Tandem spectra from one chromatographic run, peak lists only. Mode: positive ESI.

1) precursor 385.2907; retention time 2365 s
385.290[999];
383.261[437];
383.288[346];
158.092[286];
315.021[281];
247.046[270];
200.149[194];
367.351[173];
383.333[173];
343.198[162]

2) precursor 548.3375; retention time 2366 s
548.337[999];
546.355[426];
546.408[322];
545.353[273];
347.214[262];
271.233[257];
353.146[257];
492.337[257];
146.976[246];
405.209[246]

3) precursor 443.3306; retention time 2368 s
441.286[999];
137.044[881];
441.314[734];
138.045[715];
443.326[685];
441.759[597];
382.268[529];
443.334[490];
156.133[441];
215.086[441]

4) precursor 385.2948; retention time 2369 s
385.293[999];
383.193[266];
383.305[180];
95.088[169];
173.085[162];
285.182[137];
338.342[137];
371.229[126];
184.098[119];
349.159[108]

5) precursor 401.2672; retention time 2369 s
399.272[999];
399.212[627];
384.280[542];
137.051[531];
301.141[489];
382.244[436];
399.124[414];
266.970[404];
398.282[404];
184.082[393]

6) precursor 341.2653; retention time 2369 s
341.265[999];
179.945[338];
302.101[310];
216.140[303];
269.141[282];
279.272[282];
214.157[248];
276.194[234];
159.176[220];
256.257[193]

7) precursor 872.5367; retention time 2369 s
804.563[999];
146.981[876];
694.550[831];
872.540[797];
807.574[730];
357.249[719];
848.564[719];
806.603[685];
621.459[651];
237.162[629]

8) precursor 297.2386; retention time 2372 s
297.237[999];
230.198[300];
226.954[293];
128.127[286];
254.176[260];
107.130[246];
158.965[246];
245.224[240];
265.163[233];
295.204[233]

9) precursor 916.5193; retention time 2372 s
916.530[999];
780.549[940];
782.562[588];
597.476[512];
912.592[504];
147.989[487];
500.292[479];
781.554[479];
595.478[437];
623.494[420]

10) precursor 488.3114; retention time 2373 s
445.268[999];
447.264[929];
488.314[848];
486.356[813];
351.255[802];
446.027[697];
485.319[697];
485.210[674];
486.386[581];
420.248[535]

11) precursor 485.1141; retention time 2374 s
485.117[999];
483.430[171];
482.296[164];
400.981[161];
300.076[151];
359.269[151];
351.251[145];
150.071[142];
427.264[142];
341.295[139]

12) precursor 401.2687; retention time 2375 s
399.265[999];
399.304[991];
88.032[503];
135.114[440];
268.189[400];
264.274[376];
398.278[368];
283.251[320];
265.983[312];
88.941[304]

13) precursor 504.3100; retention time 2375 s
501.361[999];
487.250[780];
501.338[753];
502.381[739];
107.965[712];
182.964[712];
331.258[712];
367.239[712];
504.315[698];
438.259[670]

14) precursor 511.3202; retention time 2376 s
511.319[999];
264.261[331];
509.273[325];
130.986[314];
508.295[308];
226.950[297];
508.371[285];
272.213[268];
135.001[251];
272.298[245]

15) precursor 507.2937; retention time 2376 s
507.293[999];
504.310[192];
504.360[146];
466.078[136];
371.180[121];
128.138[119];
233.091[114];
459.422[114];
504.809[114];
181.030[108]

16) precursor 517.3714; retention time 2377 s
517.369[999];
515.351[140];
232.124[71];
341.922[68];
454.361[60];
243.943[57];
359.199[57];
451.175[57];
264.254[56];
304.796[55]

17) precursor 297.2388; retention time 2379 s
297.240[999];
224.115[425];
222.110[322];
156.049[316];
295.210[309];
295.295[309];
213.149[297];
236.101[290];
239.126[277];
209.109[264]

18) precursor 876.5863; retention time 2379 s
806.567[999];
146.983[969];
850.559[787];
808.595[656];
872.540[656];
873.701[615];
693.498[606];
116.066[596];
812.533[575];
623.513[535]

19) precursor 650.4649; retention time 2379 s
184.073[999];
647.418[631];
302.185[570];
107.091[526];
614.870[517];
648.076[500];
454.293[456];
548.694[438];
594.049[421];
463.331[403]

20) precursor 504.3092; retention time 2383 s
504.306[999];
401.278[781];
501.384[577];
120.984[415];
502.364[380];
501.307[352];
501.428[338];
501.343[324];
237.076[317];
501.253[302]

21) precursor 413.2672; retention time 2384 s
413.262[999];
369.346[529];
411.175[411];
371.244[404];
148.043[338];
166.006[330];
195.093[323];
345.201[309];
301.136[301];
411.304[301]

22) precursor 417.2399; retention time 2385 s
351.254[999];
415.278[890];
415.303[718];
209.074[418];
228.812[400];
398.297[400];
415.219[372];
266.086[345];
191.061[336];
414.276[318]

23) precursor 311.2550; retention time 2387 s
309.134[999];
309.195[598];
168.134[491];
259.065[483];
309.215[467];
211.097[401];
105.996[377];
293.249[336];
291.216[319];
308.982[319]

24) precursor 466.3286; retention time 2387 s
401.260[999];
402.263[353];
466.333[168];
402.311[149];
463.787[135];
294.320[133];
339.300[130];
449.337[128];
57.041[118];
452.720[118]

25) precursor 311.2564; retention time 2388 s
311.254[999];
309.134[454];
309.213[324];
309.190[294];
309.198[285];
218.758[251];
237.127[208];
287.112[190];
194.102[147];
226.121[143]

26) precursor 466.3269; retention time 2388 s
401.266[999];
466.331[446];
402.256[326];
402.285[297];
341.208[293];
283.170[219];
386.301[210];
241.100[206];
342.218[202];
423.252[198]

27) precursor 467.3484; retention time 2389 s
401.262[999];
467.347[763];
451.381[344];
449.337[311];
465.357[299];
119.967[253];
401.323[203];
328.268[182];
294.317[170];
434.151[166]

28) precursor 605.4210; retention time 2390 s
603.396[999];
605.422[880];
158.968[534];
563.873[514];
205.145[475];
434.263[455];
184.079[445];
421.235[435];
603.307[425];
177.192[415]

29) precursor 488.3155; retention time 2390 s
488.309[999];
351.254[983];
352.249[843];
183.055[812];
428.254[781];
485.397[765];
445.263[749];
485.355[687];
373.155[655];
240.912[640]

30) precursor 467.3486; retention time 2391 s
467.349[999];
401.264[461];
295.317[194];
402.295[179];
294.312[173];
341.252[158];
342.226[148];
437.160[142];
464.362[142];
423.244[140]

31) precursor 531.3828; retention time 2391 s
531.379[999];
529.351[516];
249.176[311];
219.076[289];
158.963[261];
393.352[250];
200.138[239];
465.150[211];
465.352[205];
505.491[205]

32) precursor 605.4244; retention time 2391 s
582.689[999];
602.410[840];
603.495[652];
569.838[623];
467.344[594];
495.296[594];
557.371[579];
172.173[550];
335.196[536];
602.704[536]

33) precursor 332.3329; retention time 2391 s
91.058[999];
218.150[811];
316.186[773];
330.241[773];
240.264[660];
294.200[547];
330.296[396]

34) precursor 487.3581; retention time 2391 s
487.357[999];
485.374[907];
445.275[814];
158.955[631];
470.263[605];
485.135[605];
149.000[591];
395.188[578];
409.402[578];
352.245[565]

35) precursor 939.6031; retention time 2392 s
939.598[999];
806.541[703];
806.582[585];
805.539[545];
622.585[388];
488.304[381];
704.975[368];
184.071[335];
935.752[335];
808.579[315]

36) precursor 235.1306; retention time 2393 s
233.103[999];
151.100[300]

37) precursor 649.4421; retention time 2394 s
647.443[999];
305.947[562];
649.448[539];
237.159[507];
253.828[507];
349.888[484];
362.944[468];
307.183[453];
519.978[429];
311.316[398]

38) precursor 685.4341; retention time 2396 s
685.428[999];
305.953[520];
462.796[506];
325.895[452];
683.425[445];
229.143[431];
406.748[431];
479.843[431];
284.340[424];
194.114[404]

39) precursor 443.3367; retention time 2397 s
443.338[999];
441.303[709];
441.359[314];
248.155[296];
360.444[250];
402.317[238];
388.855[215];
143.890[209];
243.208[197];
441.221[192]

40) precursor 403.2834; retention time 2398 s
403.281[999];
401.339[726];
401.267[466];
290.763[393];
145.097[380];
150.090[373];
125.055[333];
275.170[300];
198.989[293];
137.037[286]

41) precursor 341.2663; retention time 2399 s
341.266[999];
143.085[179];
161.114[176];
339.219[172];
157.108[165];
108.851[155];
159.116[155];
227.173[155];
331.813[155];
160.113[144]

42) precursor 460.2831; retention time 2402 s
460.281[999];
457.796[295];
165.973[279];
331.016[279];
457.326[273];
458.230[262];
458.320[257];
168.945[246];
351.712[229];
393.184[229]

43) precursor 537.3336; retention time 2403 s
537.330[999];
535.337[381];
129.986[342];
96.033[272];
226.963[241];
303.125[215];
251.136[210];
533.844[197];
365.205[193];
476.308[193]

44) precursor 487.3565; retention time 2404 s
487.358[999];
485.281[329];
485.800[313];
351.265[291];
344.227[285];
364.270[280];
440.322[269];
485.414[258];
284.990[252];
361.202[252]

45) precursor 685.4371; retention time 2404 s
685.434[999];
366.771[675];
549.876[648];
249.936[621];
249.145[612];
530.829[612];
398.409[594];
396.435[585];
683.417[531];
277.842[522]

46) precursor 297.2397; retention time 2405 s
297.243[999];
295.160[87];
271.145[77];
224.830[73];
295.119[70];
239.083[56];
226.945[55];
228.861[55];
253.768[51];
135.880[48]

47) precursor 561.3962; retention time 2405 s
561.402[999];
559.381[437];
547.518[260];
82.091[245];
264.148[215];
528.523[192];
514.348[189];
218.109[181];
263.247[173];
94.062[162]

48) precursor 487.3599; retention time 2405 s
487.356[999];
485.378[462];
485.335[346];
132.982[236];
282.987[211];
363.156[211];
485.120[201];
377.887[196];
485.794[186];
287.153[181]

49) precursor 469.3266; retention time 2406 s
467.346[999];
412.156[914];
466.418[857];
467.306[814];
116.058[771];
387.789[757];
186.111[728];
356.194[614];
379.338[614];
110.104[557]

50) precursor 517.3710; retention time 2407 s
517.370[999];
515.357[220];
476.266[196];
515.320[179];
472.113[164];
159.064[158];
154.154[141];
310.180[132];
309.166[129];
515.467[129]

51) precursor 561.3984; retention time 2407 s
561.396[999];
559.375[959];
559.410[801];
262.251[761];
149.074[468];
133.102[428];
514.362[412];
526.829[412];
547.512[357];
184.064[341]

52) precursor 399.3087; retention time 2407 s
399.311[999];
285.179[436];
160.124[389];
297.228[389];
397.415[380];
250.132[357];
296.303[341];
111.112[325];
125.018[309];
397.333[309]

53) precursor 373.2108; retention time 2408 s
373.213[999];
371.158[205];
138.105[169];
158.966[152];
254.161[152];
209.106[143];
250.031[131];
255.993[129];
139.965[126];
332.980[117]

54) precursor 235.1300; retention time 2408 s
235.127[999];
122.050[325];
136.112[295];
199.871[280];
214.008[235];
189.901[197];
233.140[174];
233.167[174];
211.095[106]

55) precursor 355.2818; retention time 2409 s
355.283[999];
259.124[323];
353.257[323];
184.071[251];
291.221[241];
300.976[230];
313.210[225];
335.284[225];
319.228[220];
353.210[210]

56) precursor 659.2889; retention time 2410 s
293.196[999];
352.985[983];
297.251[921];
659.283[921];
169.113[780];
308.941[780];
177.119[765];
255.020[765];
426.332[734];
407.920[718]

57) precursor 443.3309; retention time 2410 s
373.213[999];
443.337[624];
374.209[520];
441.279[425];
441.319[384];
377.264[280];
161.134[244];
440.769[244];
441.356[244];
331.302[235]

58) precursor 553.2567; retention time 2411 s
553.255[999];
550.629[476];
373.207[464];
551.351[261];
349.264[257];
419.191[257];
291.133[215];
464.270[211];
534.488[211];
136.110[207]

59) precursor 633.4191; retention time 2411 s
633.420[999];
380.758[248];
339.225[229];
629.896[215];
395.914[185];
522.671[181];
617.274[181];
138.033[166];
585.358[166];
631.104[166]

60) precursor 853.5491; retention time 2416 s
853.557[999];
146.984[451];
673.522[354];
671.506[303];
553.254[285];
184.074[229];
672.510[206];
265.183[173];
153.092[153];
850.557[150]

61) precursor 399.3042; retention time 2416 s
399.306[999];
397.301[228];
397.333[155];
183.121[152];
379.215[128];
255.217[125];
372.342[121];
175.108[118];
384.355[115];
379.312[112]

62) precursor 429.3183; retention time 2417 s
429.315[999];
427.299[396];
427.255[335];
214.155[195];
177.079[184];
426.292[179];
329.885[162];
385.198[156];
427.396[156];
332.281[151]

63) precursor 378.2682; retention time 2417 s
133.063[999];
376.244[981];
176.112[961];
199.113[848];
183.118[830];
243.026[792];
313.988[792];
203.174[773];
375.299[754];
335.241[735]

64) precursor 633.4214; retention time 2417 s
633.418[999];
131.007[729];
268.291[365];
288.189[338];
131.118[304];
219.168[297];
248.293[290];
555.404[290];
599.880[283];
339.222[277]

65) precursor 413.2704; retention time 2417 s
413.267[999];
320.149[367];
287.144[360];
371.368[323];
148.119[316];
115.079[309];
398.268[301];
377.289[294];
364.029[279];
239.120[264]

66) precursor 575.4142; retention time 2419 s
575.414[999];
373.210[232];
573.417[158];
199.167[138];
442.203[138];
184.072[117];
573.163[117];
379.908[110];
369.241[107];
361.196[105]

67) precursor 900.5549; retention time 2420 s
900.559[999];
717.490[530];
897.558[513];
898.592[360];
374.221[356];
146.981[321];
718.496[313];
898.544[282];
502.311[265];
266.176[248]

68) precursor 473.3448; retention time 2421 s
473.343[999];
471.333[272];
301.818[122];
396.194[116];
270.975[114];
153.005[108];
197.087[103];
471.266[95];
470.334[85];
183.107[82]

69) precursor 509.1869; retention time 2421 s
373.210[999];
509.190[494];
507.330[455];
184.082[303];
506.432[281];
469.386[275];
140.031[258];
254.135[247];
254.240[241];
377.292[225]

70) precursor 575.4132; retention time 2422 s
575.410[999];
373.211[619];
573.422[479];
374.210[307];
509.178[297];
573.355[265];
299.852[260];
307.189[224];
398.298[224];
415.326[224]

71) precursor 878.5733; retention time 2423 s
184.070[999];
878.569[515];
876.609[268];
875.548[263];
808.591[224];
876.675[224];
507.708[216];
625.515[216];
811.579[216];
290.210[212]

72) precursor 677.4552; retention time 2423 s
184.071[999];
677.446[894];
356.727[487];
175.134[456];
246.147[395];
348.876[395];
249.154[370];
146.118[364];
219.801[351];
381.992[351]

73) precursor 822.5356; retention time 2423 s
820.524[999];
146.980[815];
184.071[614];
762.593[505];
819.038[467];
820.574[375];
571.476[358];
167.982[310];
374.231[310];
380.233[310]

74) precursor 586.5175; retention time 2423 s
586.523[999];
583.364[289];
448.193[249];
259.815[225];
180.151[197];
201.124[189];
459.320[189];
458.106[185];
493.997[180];
374.258[152]

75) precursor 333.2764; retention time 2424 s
316.059[999];
331.181[866];
277.140[800];
331.208[749];
240.280[633];
266.262[633];
313.273[633];
331.193[616];
331.255[599];
331.309[583]

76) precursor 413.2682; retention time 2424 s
301.158[999];
239.119[699];
411.333[699];
411.482[683];
371.147[649];
242.923[633];
411.183[633];
369.354[616];
367.275[550];
371.169[533]

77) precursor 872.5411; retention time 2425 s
621.482[999];
804.554[811];
872.535[673];
622.494[579];
184.072[546];
146.980[414];
745.456[392];
808.564[392];
252.161[320];
301.860[315]

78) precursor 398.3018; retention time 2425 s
398.302[999];
396.456[358];
395.328[318];
299.150[307];
361.302[278];
357.141[267];
315.208[261];
308.254[250];
325.210[227];
333.271[221]

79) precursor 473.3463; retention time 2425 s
473.348[999];
471.361[276];
471.316[230];
173.117[207];
404.282[207];
470.395[203];
137.007[189];
135.003[184];
470.314[184];
270.979[180]

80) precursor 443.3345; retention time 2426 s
443.333[999];
373.213[862];
374.215[500];
311.288[250];
403.291[230];
375.214[225];
305.154[220];
73.038[206];
441.091[201];
125.091[196]

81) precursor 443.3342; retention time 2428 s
443.333[999];
373.213[436];
441.309[389];
219.185[378];
146.116[343];
158.968[279];
441.260[279];
374.150[256];
215.144[250];
357.241[238]

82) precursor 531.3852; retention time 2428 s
531.383[999];
529.364[243];
529.449[195];
349.176[170];
315.242[166];
442.017[163];
223.141[154];
401.283[144];
473.312[135];
417.311[131]

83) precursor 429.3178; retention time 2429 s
429.314[999];
226.949[548];
361.247[250];
311.279[219];
427.330[210];
427.284[202];
213.011[193];
228.959[193];
149.131[188];
158.965[184]

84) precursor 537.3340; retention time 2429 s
537.333[999];
262.254[287];
520.339[258];
377.249[217];
472.271[209];
303.218[201];
534.326[201];
535.377[192];
257.981[184];
395.177[176]

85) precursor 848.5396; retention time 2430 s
597.481[999];
780.553[907];
781.553[824];
846.589[741];
184.071[724];
146.982[624];
804.536[624];
295.201[599];
598.501[566];
575.488[533]

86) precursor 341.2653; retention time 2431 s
341.261[999];
135.001[290];
321.110[278];
256.264[254];
295.089[213];
328.164[207];
339.294[207];
270.984[165];
299.209[165];
203.041[160]

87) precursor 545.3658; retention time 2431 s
545.366[999];
541.850[322];
542.401[316];
262.241[291];
439.159[291];
142.083[266];
380.133[266];
542.345[266];
176.986[259];
324.866[259]

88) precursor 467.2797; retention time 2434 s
467.275[999];
465.351[229];
259.110[224];
181.079[205];
464.309[196];
294.319[173];
418.178[168];
210.250[159];
226.946[159];
460.951[145]

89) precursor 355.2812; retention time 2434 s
355.283[999];
353.124[289];
116.051[264];
317.210[260];
340.204[255];
276.264[240];
264.268[215];
315.160[215];
255.113[201];
332.310[201]

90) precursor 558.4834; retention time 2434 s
558.484[999];
538.985[492];
453.091[445];
235.143[421];
538.657[414];
555.301[375];
555.547[367];
463.208[351];
360.316[343];
513.362[343]

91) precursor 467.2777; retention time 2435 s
467.275[999];
163.051[222];
465.399[205];
465.289[192];
352.242[188];
294.314[171];
465.357[171];
431.786[163];
286.022[150];
298.054[146]

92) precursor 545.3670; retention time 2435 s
543.508[999];
521.965[788];
543.340[658];
305.032[599];
540.064[576];
515.787[564];
346.219[529];
415.902[494];
250.257[482];
270.245[482]

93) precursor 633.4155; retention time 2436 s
633.417[999];
546.521[522];
430.918[500];
512.329[462];
298.975[440];
293.175[432];
631.428[410];
600.370[365];
257.136[343];
465.242[343]

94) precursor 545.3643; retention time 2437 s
545.366[999];
543.345[227];
270.978[198];
277.137[180];
542.693[170];
368.782[159];
511.322[148];
262.254[141];
371.165[137];
487.250[137]

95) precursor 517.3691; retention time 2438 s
517.372[999];
515.347[629];
127.114[381];
242.920[277];
309.155[277];
515.283[277];
176.070[260];
475.442[260];
221.136[243];
317.214[243]

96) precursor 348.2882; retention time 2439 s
348.287[999];
279.087[319];
74.063[275];
302.054[244];
231.078[237];
346.157[231];
292.207[212];
267.875[156];
346.268[119]

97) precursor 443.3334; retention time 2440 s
443.338[999];
441.324[447];
401.752[374];
348.295[268];
347.186[257];
253.141[246];
305.124[234];
373.219[223];
440.328[223];
137.017[218]

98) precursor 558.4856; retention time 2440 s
558.484[999];
538.685[516];
204.071[494];
556.332[483];
555.362[462];
238.143[451];
538.514[451];
539.017[440];
413.284[408];
493.345[408]

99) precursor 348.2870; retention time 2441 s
348.282[999];
138.045[190];
287.163[190];
292.172[186];
216.167[182];
304.278[169];
178.160[136];
344.290[132];
125.089[120];
260.213[120]

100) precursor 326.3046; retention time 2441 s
308.306[999];
266.249[958];
154.132[918];
186.223[897];
97.065[877];
284.924[815];
135.003[734];
145.896[693];
183.118[653];
266.058[388]

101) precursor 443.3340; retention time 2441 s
443.336[999];
441.333[224];
333.368[162];
441.262[152];
441.298[152];
348.283[143];
368.183[136];
244.879[126];
201.155[123];
226.942[123]

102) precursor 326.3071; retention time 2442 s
324.189[999];
309.274[980];
242.152[922];
308.292[865];
240.102[749];
310.306[692];
265.257[672];
107.979[634];
247.231[538];
278.937[500]

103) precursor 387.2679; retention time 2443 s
385.287[999];
387.268[906];
317.199[669];
331.157[423];
262.267[398];
284.249[398];
385.295[398];
364.043[381];
359.245[364];
207.179[347]

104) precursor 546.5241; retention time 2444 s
524.335[999];
502.883[717];
543.362[704];
529.372[602];
485.358[589];
184.067[576];
262.265[576];
383.301[564];
544.343[538];
411.315[525]

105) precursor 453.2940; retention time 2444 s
453.298[999];
138.127[392];
204.049[285];
315.010[264];
319.219[243];
451.274[228];
451.114[221];
318.216[200];
389.002[185];
385.269[171]

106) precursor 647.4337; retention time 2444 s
647.433[999];
645.402[513];
251.171[333];
644.449[296];
264.294[270];
565.602[270];
360.147[264];
588.385[264];
239.816[259];
333.406[259]

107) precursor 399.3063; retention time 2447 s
399.305[999];
397.262[240];
328.262[225];
199.139[191];
267.175[168];
161.132[165];
286.174[157];
223.148[150];
265.951[146];
264.255[142]

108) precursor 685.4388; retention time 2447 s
685.438[999];
191.789[467];
422.728[430];
209.130[423];
673.949[416];
573.340[408];
143.111[394];
185.139[387];
595.000[387];
278.174[372]

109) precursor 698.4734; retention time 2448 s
698.470[999];
158.964[619];
184.072[535];
594.885[506];
494.982[457];
545.078[408];
86.046[401];
495.436[401];
280.805[394];
493.422[387]

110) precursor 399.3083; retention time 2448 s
399.310[999];
379.321[530];
397.328[311];
257.189[223];
397.298[215];
263.261[202];
345.059[202];
267.202[197];
365.332[175];
319.201[171]

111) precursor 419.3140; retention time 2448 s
419.310[999];
384.204[215];
417.288[204];
129.985[188];
417.343[188];
349.302[183];
370.929[183];
321.136[177];
380.181[166];
357.206[161]

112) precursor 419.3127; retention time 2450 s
419.312[999];
355.044[300];
150.030[284];
271.254[262];
177.117[251];
348.340[246];
350.317[246];
146.981[240];
417.201[202];
348.295[191]

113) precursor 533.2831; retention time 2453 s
531.385[999];
533.281[754];
262.248[369];
433.153[260];
381.919[245];
287.090[218];
195.005[214];
518.555[206];
518.503[202];
530.406[198]

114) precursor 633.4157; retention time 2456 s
633.415[999];
291.235[205];
264.260[201];
631.425[201];
263.253[197];
631.494[197];
629.860[173];
586.256[169];
630.396[169];
259.165[165]

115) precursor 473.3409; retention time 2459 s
473.337[999];
153.004[387];
470.420[313];
358.073[285];
471.303[285];
389.235[272];
116.053[265];
328.035[265];
471.343[258];
295.191[251]

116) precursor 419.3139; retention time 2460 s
419.310[999];
349.212[845];
350.209[529];
320.237[433];
351.015[419];
197.173[411];
149.027[382];
352.708[294];
417.191[294];
196.102[279]

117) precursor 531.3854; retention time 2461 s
531.382[999];
518.510[139];
458.174[131];
435.465[114];
529.388[106];
529.235[101];
529.355[99];
472.353[94];
485.346[91];
195.006[89]

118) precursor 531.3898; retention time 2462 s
531.386[999];
529.387[397];
529.452[299];
120.965[238];
491.275[238];
529.301[219];
498.343[205];
528.318[205];
415.356[177];
477.225[163]

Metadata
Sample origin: Mus musculus
Acquired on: maXis
Material: brain
Dataset: Autism MIA mouse model 20140808
